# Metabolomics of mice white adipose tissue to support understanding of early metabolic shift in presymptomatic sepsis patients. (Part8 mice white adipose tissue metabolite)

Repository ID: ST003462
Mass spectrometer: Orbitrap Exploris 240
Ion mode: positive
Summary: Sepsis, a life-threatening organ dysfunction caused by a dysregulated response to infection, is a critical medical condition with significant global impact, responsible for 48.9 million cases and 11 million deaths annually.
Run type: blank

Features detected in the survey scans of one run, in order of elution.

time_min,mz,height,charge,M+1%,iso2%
12.36,133.959,6.5e4,-,-,-
12.36,313.310,6.2e4,-,-,-
12.36,331.889,6.2e4,-,-,-
12.36,184.144,4.8e4,-,-,-
12.37,482.405,2.4e5,1,29,-
12.37,257.247,6.3e4,-,-,-
12.37,129.048,5.8e4,-,-,-
12.37,311.294,5.4e4,-,-,-
12.37,245.051,5.2e4,-,-,-
12.37,269.137,4.7e4,-,-,-
12.37,384.838,4.6e4,-,-,-
12.38,503.887,1.2e5,-,-,-
12.38,480.374,9.1e4,-,-,-
12.38,257.267,6.3e4,-,-,-
12.38,532.710,6.3e4,-,-,-
12.38,431.778,6.1e4,-,-,-
12.38,628.382,4.8e4,-,-,-
12.39,598.452,2.3e5,1,34,-
12.39,477.301,8.9e4,-,-,-
12.39,206.988,6.8e4,-,-,-
12.40,438.379,2.6e5,-,-,-
12.40,385.379,2.1e5,-,-,-
12.40,207.174,6.1e4,-,-,-
12.40,121.955,5.6e4,-,-,-
12.42,445.288,7.6e4,-,-,-
12.42,306.300,6.9e4,-,-,-
12.42,347.125,5.6e4,-,-,-
12.42,284.267,5.6e4,-,-,-
12.43,289.274,3.2e5,1,24,-
12.43,439.379,2.4e5,-,-,-
12.43,573.358,8.9e4,-,-,-
12.43,549.507,6.2e4,-,-,-
12.43,187.096,6.1e4,-,-,-
12.43,608.385,6.1e4,-,-,-
12.44,479.371,3.3e5,-,-,-
12.44,394.353,2.1e5,-,-,-
12.44,354.270,1.2e5,-,-,-
12.44,377.326,1.1e5,-,-,-
12.44,184.133,6.4e4,-,-,-
12.44,533.341,6.2e4,-,-,-
